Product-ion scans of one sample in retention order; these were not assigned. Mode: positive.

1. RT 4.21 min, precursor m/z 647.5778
241.0805; I=28 / 260.1973; I=100 / 261.1613; I=26 / 270.1424; I=44 / 360.1516; I=28 / 388.1494; I=100 / 389.1505; I=30 / 407.2642; I=29 / 532.2764; I=30 / 534.2570; I=28

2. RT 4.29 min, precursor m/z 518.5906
147.1136; I=10 / 231.1129; I=87 / 232.1146; I=16 / 242.1862; I=16 / 245.1274; I=9 / 259.1077; I=24 / 260.1967; I=100 / 261.1992; I=16 / 374.2264; I=8 / 407.2660; I=15

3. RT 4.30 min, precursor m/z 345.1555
152.1441; I=21 / 168.1149; I=28 / 184.1183; I=18 / 220.1381; I=36 / 223.1100; I=19 / 281.1599; I=39 / 297.1561; I=29 / 299.0465; I=27 / 326.1826; I=55 / 336.1651; I=100

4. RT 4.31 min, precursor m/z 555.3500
183.1486; I=5 / 185.1664; I=4 / 197.1283; I=7 / 213.1228; I=4 / 213.1603; I=25 / 227.1025; I=6 / 244.1289; I=100 / 245.1318; I=13 / 326.1830; I=4 / 343.1961; I=16

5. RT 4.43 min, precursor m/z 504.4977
157.1346; I=9 / 173.0926; I=29 / 211.1436; I=12 / 223.1065; I=15 / 245.0917; I=100 / 246.0948; I=24 / 260.1972; I=19 / 320.1595; I=33 / 358.1780; I=9 / 392.2151; I=17

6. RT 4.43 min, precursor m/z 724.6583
245.1265; I=42 / 270.1450; I=39 / 348.1681; I=75 / 360.1886; I=40 / 365.1919; I=100 / 445.2198; I=56 / 446.2210; I=40 / 504.2812; I=49 / 564.2925; I=37 / 721.3577; I=38

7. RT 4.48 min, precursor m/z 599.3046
203.1384; I=17 / 270.1423; I=13 / 284.0858; I=22 / 369.1761; I=100 / 370.1801; I=22 / 397.1707; I=92 / 398.1739; I=17 / 482.2594; I=16 / 510.2538; I=17 / 597.3699; I=27

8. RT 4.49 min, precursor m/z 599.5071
211.1445; I=15 / 268.1650; I=14 / 284.0879; I=21 / 369.1762; I=79 / 370.1794; I=24 / 397.1707; I=100 / 398.1743; I=16 / 480.3185; I=17 / 482.2583; I=15 / 597.3678; I=22

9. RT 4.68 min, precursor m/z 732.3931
246.1821; I=11 / 325.1866; I=9 / 340.1506; I=21 / 393.2497; I=12 / 419.2033; I=10 / 459.2216; I=11 / 487.2189; I=21 / 488.2231; I=9 / 729.3853; I=8 / 732.3918; I=100

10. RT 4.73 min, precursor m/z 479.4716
217.1548; I=23 / 218.1593; I=5 / 219.1494; I=5 / 233.1664; I=5 / 235.1079; I=100 / 236.1108; I=16 / 263.1025; I=55 / 264.1047; I=12 / 362.1696; I=6 / 408.2147; I=5

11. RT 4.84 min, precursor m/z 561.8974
169.1345; I=21 / 197.1286; I=37 / 205.0976; I=20 / 233.1286; I=70 / 261.1232; I=76 / 279.1349; I=13 / 360.1895; I=21 / 368.1594; I=64 / 465.2116; I=100 / 466.2145; I=19

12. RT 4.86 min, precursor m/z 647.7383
249.1596; I=57 / 260.1598; I=79 / 277.1539; I=18 / 360.1909; I=16 / 388.1855; I=100 / 389.1887; I=17 / 423.2218; I=17 / 473.2736; I=52 / 474.2775; I=20 / 501.2698; I=20

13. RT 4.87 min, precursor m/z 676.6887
223.1072; I=13 / 258.1446; I=6 / 313.1138; I=8 / 341.1089; I=76 / 342.1113; I=15 / 408.1875; I=13 / 426.1976; I=100 / 427.2006; I=19 / 454.1918; I=42 / 455.1957; I=11

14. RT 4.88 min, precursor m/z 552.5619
222.1240; I=15 / 240.1339; I=100 / 304.1653; I=14 / 313.1539; I=39 / 341.1079; I=16 / 359.2065; I=42 / 369.1909; I=37 / 387.2024; I=81 / 388.2030; I=17 / 426.1948; I=15

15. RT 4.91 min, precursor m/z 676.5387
223.1077; I=21 / 313.1133; I=10 / 341.1083; I=73 / 342.1106; I=8 / 408.1862; I=15 / 426.1971; I=100 / 427.1982; I=23 / 454.1917; I=49 / 455.1936; I=12 / 601.2626; I=7

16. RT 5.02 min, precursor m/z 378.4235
219.1490; I=100 / 220.1521; I=12 / 229.1569; I=5 / 231.1713; I=14 / 247.1459; I=10

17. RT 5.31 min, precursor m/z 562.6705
169.0966; I=10 / 203.1388; I=7 / 235.1074; I=27 / 236.1112; I=4 / 247.1115; I=10 / 263.1021; I=10 / 300.1915; I=100 / 301.1946; I=16 / 360.1542; I=6 / 465.2113; I=5

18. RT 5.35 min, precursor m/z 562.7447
169.0979; I=17 / 235.1079; I=31 / 236.1127; I=8 / 245.1294; I=6 / 247.1106; I=7 / 263.1016; I=11 / 300.1908; I=100 / 301.1939; I=18 / 360.1550; I=12 / 447.2614; I=6

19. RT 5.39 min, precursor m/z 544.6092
173.0919; I=100 / 174.0974; I=14 / 197.1268; I=21 / 215.1396; I=6 / 217.1330; I=9 / 245.1274; I=14 / 320.1598; I=31 / 321.1648; I=6 / 372.1908; I=7 / 475.2867; I=11

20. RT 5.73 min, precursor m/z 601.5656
217.1339; I=83 / 245.1287; I=50 / 278.1133; I=22 / 279.1693; I=37 / 295.1399; I=41 / 323.1343; I=81 / 376.2221; I=100 / 377.2265; I=24 / 425.1829; I=26 / 442.2085; I=30

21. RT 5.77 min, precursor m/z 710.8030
227.1752; I=12 / 240.1708; I=15 / 351.2019; I=30 / 379.1970; I=53 / 464.2857; I=100 / 465.2895; I=27 / 492.2809; I=71 / 493.2837; I=22 / 563.3530; I=16 / 591.3481; I=28

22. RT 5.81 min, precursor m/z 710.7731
227.1757; I=22 / 351.2024; I=34 / 379.1968; I=51 / 380.1988; I=14 / 464.2861; I=100 / 465.2878; I=31 / 492.2807; I=77 / 493.2834; I=21 / 563.3546; I=19 / 591.3481; I=27

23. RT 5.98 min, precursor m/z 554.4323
183.1490; I=36 / 185.1656; I=13 / 211.1444; I=63 / 212.1470; I=10 / 213.1587; I=12 / 229.1544; I=35 / 245.1857; I=17 / 310.2134; I=8 / 342.2379; I=100 / 343.2424; I=20

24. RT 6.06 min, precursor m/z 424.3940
166.0870; I=19 / 186.0906; I=11 / 231.1129; I=100 / 232.1147; I=12 / 313.1538; I=8 / 416.2314; I=8 / 416.7341; I=5

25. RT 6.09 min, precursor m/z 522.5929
233.1646; I=16 / 234.1691; I=6 / 247.1430; I=4 / 263.1386; I=100 / 264.1417; I=14 / 326.1812; I=8 / 343.2086; I=24 / 456.2905; I=26 / 457.2957; I=6 / 487.2161; I=5

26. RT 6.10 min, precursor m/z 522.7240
233.1645; I=15 / 263.1386; I=100 / 264.1409; I=14 / 326.1808; I=5 / 343.2086; I=9 / 456.2917; I=6

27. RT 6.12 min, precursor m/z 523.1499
233.1651; I=15 / 261.1606; I=5 / 263.1391; I=100 / 264.1421; I=19 / 343.2069; I=7

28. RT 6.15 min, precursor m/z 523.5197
233.1648; I=19 / 263.1389; I=100 / 264.1423; I=21

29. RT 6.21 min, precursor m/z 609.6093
240.1707; I=44 / 268.1655; I=30 / 328.2231; I=45 / 351.2016; I=59 / 379.1964; I=74 / 380.1985; I=20 / 385.2436; I=35 / 464.2857; I=100 / 465.2899; I=19 / 492.2799; I=28

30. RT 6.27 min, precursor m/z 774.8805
187.1081; I=11 / 229.1182; I=22 / 247.1440; I=6 / 300.1911; I=8 / 376.1865; I=100 / 377.1893; I=23 / 475.2545; I=88 / 476.2572; I=26 / 588.3383; I=19 / 589.3400; I=7

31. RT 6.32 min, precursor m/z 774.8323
187.1080; I=10 / 229.1178; I=23 / 247.1440; I=7 / 300.1909; I=10 / 376.1864; I=91 / 377.1890; I=19 / 475.2546; I=100 / 476.2572; I=28 / 588.3380; I=22 / 589.3409; I=8

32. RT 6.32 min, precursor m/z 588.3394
183.1494; I=14 / 197.1295; I=20 / 211.1451; I=16 / 279.1700; I=13 / 295.1436; I=100 / 296.1451; I=21 / 310.2104; I=14 / 324.2274; I=13 / 475.2534; I=44 / 489.3029; I=12

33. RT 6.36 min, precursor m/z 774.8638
187.1079; I=10 / 229.1185; I=23 / 247.1425; I=7 / 300.1908; I=16 / 376.1859; I=100 / 377.1880; I=21 / 475.2539; I=88 / 476.2565; I=21 / 588.3369; I=28 / 589.3411; I=12

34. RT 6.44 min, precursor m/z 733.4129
227.1030; I=19 / 235.1438; I=12 / 245.1281; I=30 / 263.1384; I=32 / 340.1865; I=8 / 358.1970; I=100 / 359.2013; I=19 / 376.2224; I=34 / 471.2795; I=19 / 733.4124; I=31

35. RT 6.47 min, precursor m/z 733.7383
235.1435; I=18 / 243.1332; I=15 / 245.1283; I=45 / 263.1389; I=59 / 358.2103; I=55 / 376.2221; I=100 / 377.2254; I=17 / 447.2953; I=22 / 475.2903; I=61 / 604.3322; I=38

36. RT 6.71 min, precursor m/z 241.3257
154.1599; I=4 / 168.1752; I=55 / 169.1777; I=11 / 182.1552; I=6 / 184.1216; I=9 / 185.1284; I=6 / 213.1963; I=100 / 214.1983; I=15

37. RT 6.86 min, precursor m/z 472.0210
169.0968; I=16 / 219.1493; I=34 / 227.0650; I=16 / 244.1287; I=100 / 245.1335; I=22 / 247.1440; I=20 / 261.1590; I=21 / 312.1546; I=28 / 340.1498; I=32 / 459.2218; I=19

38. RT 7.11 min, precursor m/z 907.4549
443.2378; I=8 / 443.7408; I=9 / 487.2195; I=8 / 586.2866; I=16 / 587.2855; I=7 / 681.3918; I=9 / 699.3679; I=11 / 885.4702; I=48 / 886.4708; I=25 / 907.4521; I=100

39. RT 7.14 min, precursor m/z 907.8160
443.2393; I=13 / 443.7429; I=12 / 487.2169; I=15 / 488.2184; I=10 / 586.2844; I=26 / 587.2867; I=11 / 681.3945; I=12 / 885.4705; I=100 / 886.4739; I=43 / 887.4775; I=16

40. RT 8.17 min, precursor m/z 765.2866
236.1095; I=71 / 293.0972; I=96 / 293.1311; I=100 / 294.1042; I=11 / 294.1348; I=15 / 311.1069; I=30 / 380.1622; I=12 / 567.2100; I=31 / 585.2202; I=48 / 586.2216; I=13

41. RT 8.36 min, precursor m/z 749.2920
236.1096; I=74 / 237.1100; I=12 / 277.1014; I=100 / 293.1320; I=88 / 294.1346; I=18 / 295.1116; I=8 / 359.1937; I=8 / 364.1680; I=9 / 382.1790; I=14 / 569.2261; I=26

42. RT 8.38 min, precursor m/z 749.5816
236.1105; I=71 / 237.1136; I=17 / 277.1025; I=54 / 293.1314; I=100 / 294.1349; I=20 / 364.1676; I=7 / 382.1774; I=16 / 508.2093; I=8 / 569.2266; I=37 / 570.2285; I=15

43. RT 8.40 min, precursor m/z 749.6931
236.1102; I=81 / 237.1127; I=9 / 277.1024; I=50 / 278.1060; I=9 / 293.1313; I=100 / 294.1353; I=22 / 295.1135; I=10 / 382.1789; I=20 / 569.2263; I=34 / 570.2300; I=9

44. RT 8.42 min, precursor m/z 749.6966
236.1105; I=71 / 237.1146; I=9 / 277.1023; I=41 / 293.1315; I=100 / 294.1349; I=16 / 295.1127; I=11 / 382.1797; I=12 / 508.2093; I=12 / 569.2265; I=29 / 570.2282; I=11

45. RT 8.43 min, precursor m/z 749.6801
216.0873; I=11 / 236.1107; I=82 / 237.1128; I=11 / 277.1027; I=41 / 293.1316; I=100 / 294.1347; I=21 / 295.1135; I=12 / 382.1779; I=16 / 569.2256; I=32 / 570.2291; I=12

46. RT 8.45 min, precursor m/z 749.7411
236.1103; I=77 / 237.1125; I=15 / 277.1033; I=38 / 293.1314; I=100 / 294.1335; I=16 / 295.1155; I=10 / 382.1787; I=20 / 508.2108; I=10 / 569.2264; I=30 / 570.2294; I=14

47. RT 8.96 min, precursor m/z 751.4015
276.1102; I=4 / 587.2377; I=6 / 680.3599; I=6 / 729.4219; I=5 / 751.3979; I=100

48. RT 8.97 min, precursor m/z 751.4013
187.1115; I=3 / 515.2697; I=4 / 587.2375; I=5 / 680.3658; I=8 / 681.3660; I=5 / 689.3690; I=4 / 729.4182; I=12 / 730.4225; I=4 / 751.3989; I=100

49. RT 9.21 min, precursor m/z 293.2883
236.1106; I=100 / 237.1132; I=16 / 238.1079; I=7 / 265.1370; I=12

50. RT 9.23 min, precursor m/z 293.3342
236.1107; I=100 / 237.1139; I=12 / 265.1350; I=9

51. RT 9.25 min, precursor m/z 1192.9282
236.1108; I=16 / 237.1130; I=6 / 293.1323; I=70 / 294.1342; I=12 / 295.1280; I=6 / 380.1620; I=23 / 381.1663; I=9 / 398.1735; I=100 / 399.1773; I=21 / 400.1737; I=6

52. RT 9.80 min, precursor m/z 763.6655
236.1109; I=95 / 237.1133; I=18 / 238.1075; I=6 / 254.1208; I=4 / 293.1320; I=100 / 294.1344; I=17 / 295.1310; I=7 / 382.1785; I=41 / 383.1821; I=10 / 404.1614; I=5

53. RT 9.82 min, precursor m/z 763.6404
236.1109; I=81 / 237.1137; I=14 / 254.1184; I=5 / 293.1317; I=100 / 294.1342; I=18 / 295.1320; I=6 / 382.1791; I=54 / 383.1812; I=11

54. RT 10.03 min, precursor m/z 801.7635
236.1107; I=34 / 237.1141; I=7 / 311.1419; I=100 / 312.1450; I=18 / 313.1407; I=5

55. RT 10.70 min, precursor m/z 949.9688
165.1286; I=15 / 193.1581; I=15 / 211.1698; I=53 / 287.1631; I=22 / 305.1726; I=26 / 439.2838; I=28 / 457.2935; I=100 / 458.2962; I=38 / 913.5823; I=18 / 931.5898; I=26

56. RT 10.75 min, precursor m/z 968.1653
360.2167; I=6 / 368.2952; I=5 / 378.2274; I=4 / 438.2992; I=14 / 456.3097; I=69 / 457.3130; I=21 / 458.3161; I=4 / 474.3207; I=100 / 475.3235; I=38 / 476.3255; I=7

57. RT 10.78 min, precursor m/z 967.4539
360.2159; I=5 / 378.2266; I=4 / 438.2991; I=15 / 439.3006; I=4 / 456.3103; I=69 / 457.3130; I=24 / 458.3161; I=6 / 474.3213; I=100 / 475.3241; I=39 / 476.3259; I=7

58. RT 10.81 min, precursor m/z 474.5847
209.1322; I=16 / 224.1280; I=19 / 332.2221; I=37 / 342.2064; I=19 / 360.2161; I=41 / 368.2932; I=38 / 394.3088; I=27 / 438.2986; I=62 / 456.3098; I=100 / 457.3119; I=36

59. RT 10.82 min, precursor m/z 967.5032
438.2994; I=12 / 456.3100; I=54 / 457.3134; I=19 / 474.3213; I=100 / 475.3239; I=28 / 476.3254; I=5

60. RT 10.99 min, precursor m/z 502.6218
160.0971; I=100 / 202.1075; I=24 / 270.1699; I=12 / 315.1955; I=9 / 378.2626; I=59 / 379.2668; I=11 / 388.2449; I=10 / 406.2574; I=30 / 407.2607; I=8 / 484.3427; I=20

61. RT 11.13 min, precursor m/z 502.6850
160.0974; I=100 / 161.0979; I=11 / 202.1079; I=26 / 270.1693; I=14 / 378.2640; I=53 / 379.2669; I=19 / 388.2486; I=12 / 406.2573; I=38 / 407.2619; I=17 / 484.3410; I=16

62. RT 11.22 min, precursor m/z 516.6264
163.1123; I=70 / 183.0652; I=55 / 187.1474; I=59 / 201.1650; I=62 / 207.1011; I=78 / 209.1336; I=71 / 213.1643; I=53 / 233.1532; I=62 / 343.1905; I=100 / 476.3348; I=78

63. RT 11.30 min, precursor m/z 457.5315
173.1335; I=51 / 187.1113; I=55 / 197.1332; I=69 / 209.1335; I=74 / 211.1486; I=65 / 217.1586; I=46 / 225.1633; I=58 / 239.1794; I=54 / 251.1785; I=47 / 439.2851; I=100

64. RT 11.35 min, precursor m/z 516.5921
187.1468; I=48 / 197.1327; I=62 / 235.0975; I=42 / 273.1502; I=46 / 343.1894; I=71 / 419.2040; I=100 / 420.2087; I=47 / 439.2836; I=59 / 457.2939; I=59 / 497.2869; I=55

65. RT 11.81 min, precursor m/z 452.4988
280.2636; I=24 / 311.2572; I=100 / 312.2616; I=29 / 441.3006; I=10

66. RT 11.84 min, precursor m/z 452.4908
280.2637; I=16 / 311.2582; I=100 / 312.2613; I=20

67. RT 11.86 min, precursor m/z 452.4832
280.2633; I=14 / 311.2583; I=100 / 312.2613; I=24

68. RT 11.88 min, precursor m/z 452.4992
237.2213; I=5 / 280.2632; I=16 / 311.2582; I=100 / 312.2607; I=21

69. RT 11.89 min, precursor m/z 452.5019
237.2209; I=4 / 280.2632; I=15 / 281.2650; I=5 / 311.2583; I=100 / 312.2614; I=26

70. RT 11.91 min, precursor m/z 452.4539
280.2638; I=12 / 311.2576; I=100 / 312.2616; I=22 / 313.2611; I=5

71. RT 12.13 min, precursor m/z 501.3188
337.2746; I=7 / 439.3147; I=8 / 461.3236; I=14 / 478.2912; I=20 / 479.2947; I=7 / 479.3362; I=11 / 501.3181; I=100

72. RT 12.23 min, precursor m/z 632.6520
250.1262; I=100 / 251.1289; I=18 / 278.1208; I=31 / 424.1948; I=13 / 442.2033; I=17 / 460.2132; I=15 / 560.3195; I=13 / 578.3246; I=12 / 596.3397; I=29 / 614.3514; I=13

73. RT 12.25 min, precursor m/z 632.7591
222.0952; I=12 / 250.1259; I=100 / 251.1292; I=16 / 278.1212; I=30 / 424.1945; I=12 / 442.2033; I=22 / 460.2139; I=15 / 578.3288; I=13 / 596.3389; I=21 / 614.3474; I=20

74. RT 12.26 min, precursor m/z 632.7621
250.1261; I=100 / 251.1280; I=19 / 278.1206; I=33 / 424.1942; I=11 / 442.2032; I=20 / 460.2139; I=13 / 560.3167; I=12 / 578.3287; I=11 / 596.3386; I=32 / 614.3498; I=15

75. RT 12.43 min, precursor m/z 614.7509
250.1259; I=100 / 251.1286; I=19 / 266.1208; I=11 / 268.1351; I=11 / 278.1201; I=29 / 354.1889; I=16 / 460.2138; I=19 / 578.3296; I=20 / 596.3387; I=27 / 597.3427; I=14

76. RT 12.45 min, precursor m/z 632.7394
250.1265; I=100 / 251.1292; I=15 / 278.1211; I=24 / 354.1881; I=13 / 442.2034; I=12 / 460.2145; I=18 / 578.3286; I=21 / 596.3397; I=33 / 597.3427; I=13 / 614.3501; I=29

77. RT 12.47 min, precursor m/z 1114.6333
250.1246; I=12 / 460.2133; I=7 / 578.3248; I=19 / 596.3396; I=85 / 597.3407; I=40 / 598.3403; I=11 / 614.3503; I=100 / 615.3511; I=48 / 616.3525; I=21 / 617.3540; I=6

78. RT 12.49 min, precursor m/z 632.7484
250.1264; I=100 / 251.1291; I=14 / 278.1207; I=23 / 354.1882; I=12 / 442.2044; I=12 / 460.2140; I=18 / 578.3290; I=18 / 596.3396; I=32 / 597.3425; I=12 / 614.3505; I=27

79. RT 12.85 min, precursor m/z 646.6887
250.1259; I=100 / 251.1298; I=14 / 278.1201; I=24 / 386.2148; I=20 / 456.2199; I=15 / 474.2300; I=28 / 592.3428; I=25 / 610.3553; I=50 / 611.3594; I=19 / 628.3653; I=26

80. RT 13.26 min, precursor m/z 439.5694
185.1326; I=82 / 197.1326; I=76 / 209.1328; I=87 / 211.1474; I=86 / 221.1317; I=78 / 223.1479; I=100 / 225.1637; I=69 / 237.1642; I=73 / 353.2095; I=83 / 421.2730; I=94

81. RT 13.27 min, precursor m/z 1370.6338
193.1587; I=16 / 343.1895; I=26 / 421.2720; I=30 / 439.2831; I=100 / 440.2866; I=27 / 457.2936; I=65 / 458.2956; I=23 / 895.5690; I=25 / 896.5732; I=16 / 913.5793; I=20

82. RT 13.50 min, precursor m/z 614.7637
250.1259; I=100 / 251.1294; I=18 / 268.1360; I=21 / 278.1205; I=24 / 442.2021; I=23 / 460.2132; I=53 / 461.2153; I=14 / 578.3277; I=13 / 596.3389; I=83 / 597.3417; I=27

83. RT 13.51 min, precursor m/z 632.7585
250.1262; I=100 / 251.1292; I=16 / 268.1364; I=22 / 278.1208; I=19 / 442.2029; I=21 / 460.2144; I=41 / 461.2168; I=10 / 596.3398; I=47 / 597.3424; I=19 / 614.3496; I=22

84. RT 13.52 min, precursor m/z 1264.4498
596.3397; I=45 / 597.3424; I=19 / 598.3425; I=4 / 614.3506; I=100 / 615.3531; I=38 / 616.3522; I=11

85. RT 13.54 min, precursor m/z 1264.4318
596.3397; I=43 / 597.3420; I=16 / 598.3414; I=5 / 614.3508; I=100 / 615.3535; I=36 / 616.3529; I=11

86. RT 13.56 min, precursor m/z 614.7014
250.1258; I=100 / 251.1294; I=20 / 268.1366; I=29 / 278.1198; I=23 / 442.2036; I=28 / 460.2139; I=44 / 461.2171; I=13 / 578.3286; I=14 / 596.3386; I=81 / 597.3422; I=34

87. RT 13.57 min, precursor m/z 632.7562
250.1263; I=100 / 251.1290; I=14 / 268.1364; I=25 / 278.1202; I=24 / 442.2033; I=22 / 460.2142; I=41 / 596.3399; I=49 / 597.3426; I=20 / 614.3499; I=26 / 615.3527; I=13

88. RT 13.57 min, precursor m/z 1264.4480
250.1251; I=5 / 460.2140; I=9 / 596.3383; I=48 / 597.3420; I=20 / 598.3393; I=6 / 614.3502; I=100 / 615.3520; I=41 / 616.3522; I=13

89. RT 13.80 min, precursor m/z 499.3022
367.2602; I=14 / 368.2638; I=5 / 397.2684; I=7 / 455.3107; I=4 / 481.2913; I=11 / 482.2917; I=5 / 499.3019; I=100

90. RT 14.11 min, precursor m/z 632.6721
250.1259; I=100 / 251.1294; I=23 / 278.1198; I=30 / 354.1880; I=18 / 372.1996; I=20 / 495.4755; I=18 / 578.3282; I=40 / 579.3328; I=27 / 596.3386; I=62 / 597.3430; I=25

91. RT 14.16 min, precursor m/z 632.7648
250.1259; I=100 / 251.1293; I=19 / 268.1366; I=18 / 278.1207; I=34 / 372.1974; I=21 / 460.2139; I=18 / 578.3291; I=51 / 579.3322; I=20 / 596.3384; I=59 / 597.3431; I=28

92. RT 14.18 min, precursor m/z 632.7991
250.1259; I=100 / 266.1211; I=20 / 278.1198; I=26 / 460.2132; I=20 / 495.4740; I=23 / 578.3273; I=51 / 579.3322; I=30 / 596.3386; I=59 / 597.3398; I=30 / 614.3528; I=18

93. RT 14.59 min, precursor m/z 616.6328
250.1260; I=79 / 251.1287; I=15 / 268.1366; I=27 / 278.1212; I=13 / 426.2091; I=31 / 444.2199; I=100 / 445.2226; I=27 / 580.3441; I=23 / 598.3542; I=62 / 599.3570; I=26

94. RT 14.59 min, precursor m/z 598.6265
250.1256; I=88 / 251.1290; I=14 / 268.1366; I=24 / 278.1210; I=13 / 426.2085; I=37 / 444.2196; I=100 / 445.2212; I=23 / 446.2227; I=13 / 580.3439; I=25 / 581.3472; I=14

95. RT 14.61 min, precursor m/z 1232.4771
444.2190; I=17 / 445.2226; I=4 / 462.2299; I=5 / 580.3437; I=16 / 581.3463; I=7 / 598.3549; I=100 / 599.3578; I=47 / 600.3577; I=12 / 616.3641; I=10

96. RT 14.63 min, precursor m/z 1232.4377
444.2192; I=18 / 445.2212; I=6 / 462.2293; I=4 / 580.3431; I=18 / 581.3455; I=6 / 598.3552; I=100 / 599.3582; I=55 / 600.3568; I=12 / 616.3648; I=12

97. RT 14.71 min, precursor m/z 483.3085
313.2727; I=12 / 387.2126; I=86 / 388.2164; I=27 / 421.3105; I=5 / 483.3061; I=100

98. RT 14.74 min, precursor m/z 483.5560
387.2128; I=100 / 388.2171; I=23 / 389.2171; I=4

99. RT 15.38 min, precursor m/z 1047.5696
534.4926; I=6 / 573.2623; I=5 / 707.2343; I=6 / 893.4687; I=6 / 939.4684; I=48 / 940.4739; I=27 / 941.4771; I=7 / 1029.5482; I=6 / 1030.5564; I=10 / 1047.5660; I=100

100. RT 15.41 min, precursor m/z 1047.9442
465.1663; I=13 / 533.4902; I=30 / 534.4980; I=18 / 573.2614; I=16 / 939.4680; I=100 / 940.4725; I=74 / 941.4795; I=16 / 990.5521; I=12 / 1029.5593; I=11 / 1045.5320; I=12

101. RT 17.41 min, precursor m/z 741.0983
381.2966; I=100 / 382.2995; I=27 / 383.3018; I=5 / 582.5221; I=5 / 600.5322; I=13 / 601.5351; I=6

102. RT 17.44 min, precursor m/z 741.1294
376.3171; I=5 / 381.2964; I=100 / 382.2991; I=27 / 582.5225; I=8 / 600.5311; I=17 / 601.5361; I=8

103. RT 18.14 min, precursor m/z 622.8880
255.2674; I=100 / 256.2706; I=33 / 269.2829; I=84 / 270.2876; I=22 / 271.2622; I=35 / 285.2784; I=19 / 369.2391; I=28 / 481.4965; I=16 / 579.4730; I=81 / 580.4753; I=39

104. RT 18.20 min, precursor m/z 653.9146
365.3146; I=99 / 366.2997; I=47 / 383.3247; I=100 / 384.3281; I=19 / 385.3399; I=29 / 401.3364; I=30 / 509.4930; I=20 / 510.4941; I=18 / 622.5175; I=23 / 635.5674; I=15

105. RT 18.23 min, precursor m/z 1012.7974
255.2685; I=14 / 269.2839; I=9 / 369.2402; I=6 / 391.2846; I=9 / 579.4730; I=52 / 580.4756; I=28 / 622.5148; I=100 / 623.5167; I=44 / 624.5236; I=8 / 660.5299; I=7

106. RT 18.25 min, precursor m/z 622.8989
255.2678; I=100 / 256.2704; I=22 / 269.2835; I=90 / 270.2866; I=17 / 271.2632; I=41 / 285.2782; I=18 / 369.2392; I=33 / 481.4943; I=19 / 579.4728; I=93 / 580.4752; I=40

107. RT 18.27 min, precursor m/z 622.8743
255.2676; I=83 / 256.2711; I=24 / 269.2840; I=69 / 270.2872; I=21 / 271.2625; I=31 / 285.2789; I=20 / 369.2389; I=37 / 481.4966; I=17 / 579.4728; I=100 / 580.4766; I=35

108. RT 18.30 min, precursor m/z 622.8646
255.2682; I=100 / 256.2707; I=18 / 269.2829; I=93 / 270.2861; I=24 / 271.2625; I=35 / 285.2781; I=36 / 369.2391; I=33 / 579.4731; I=87 / 580.4770; I=40 / 581.4777; I=16

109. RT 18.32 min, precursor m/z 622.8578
255.2677; I=100 / 256.2709; I=16 / 269.2829; I=87 / 270.2875; I=16 / 271.2625; I=37 / 285.2778; I=15 / 369.2387; I=26 / 481.4956; I=22 / 579.4733; I=94 / 580.4759; I=44

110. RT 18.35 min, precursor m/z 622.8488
255.2683; I=100 / 256.2713; I=24 / 269.2834; I=70 / 270.2865; I=12 / 271.2620; I=35 / 285.2787; I=16 / 369.2388; I=28 / 481.4950; I=14 / 579.4725; I=97 / 580.4766; I=32

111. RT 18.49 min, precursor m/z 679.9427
277.2521; I=25 / 391.3302; I=59 / 392.3147; I=30 / 409.3401; I=100 / 410.3424; I=21 / 427.3538; I=24 / 535.5065; I=24 / 536.5098; I=22 / 622.5149; I=42 / 623.5172; I=24

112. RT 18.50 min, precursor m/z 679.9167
277.2522; I=28 / 391.3300; I=62 / 392.3132; I=28 / 409.3408; I=100 / 410.3470; I=26 / 427.3512; I=30 / 535.5051; I=29 / 536.5064; I=25 / 622.5159; I=63 / 623.5158; I=19

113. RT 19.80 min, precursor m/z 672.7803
278.2495; I=7 / 279.2668; I=6 / 306.2786; I=5 / 367.2236; I=5 / 531.4756; I=100 / 532.4780; I=41 / 533.4864; I=11 / 636.5325; I=19 / 637.5356; I=6 / 638.5333; I=6

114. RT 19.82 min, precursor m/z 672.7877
278.2485; I=6 / 279.2643; I=7 / 395.2547; I=6 / 438.2975; I=4 / 531.4752; I=100 / 532.4788; I=40 / 533.4865; I=11 / 622.5181; I=8 / 636.5320; I=19 / 637.5376; I=8

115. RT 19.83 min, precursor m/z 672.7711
278.2466; I=9 / 279.2692; I=5 / 395.2538; I=4 / 531.4742; I=100 / 532.4775; I=31 / 533.4817; I=8 / 535.5028; I=8 / 636.5313; I=13

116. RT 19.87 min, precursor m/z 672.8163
278.2474; I=6 / 279.2674; I=5 / 395.2551; I=4 / 531.4750; I=100 / 532.4775; I=49 / 533.4825; I=10 / 636.5342; I=8

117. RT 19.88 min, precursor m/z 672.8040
278.2477; I=8 / 531.4753; I=100 / 532.4783; I=47 / 533.4839; I=11 / 535.5055; I=5 / 622.5117; I=4 / 623.5183; I=6 / 636.5292; I=18 / 637.5383; I=4

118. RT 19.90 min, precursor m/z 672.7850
395.2524; I=9 / 531.4738; I=100 / 532.4789; I=39 / 533.4844; I=9 / 636.5298; I=12

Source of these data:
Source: Sorangium cellulosum
MS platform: maXis 4G
Sample: extract: culture extract; strain: So ceGT47; medium: H medium; method: SPL-MS2
Data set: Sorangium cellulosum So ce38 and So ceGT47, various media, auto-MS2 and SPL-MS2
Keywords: myxobacteria, Sorangium cellulosum, SPL-MS2
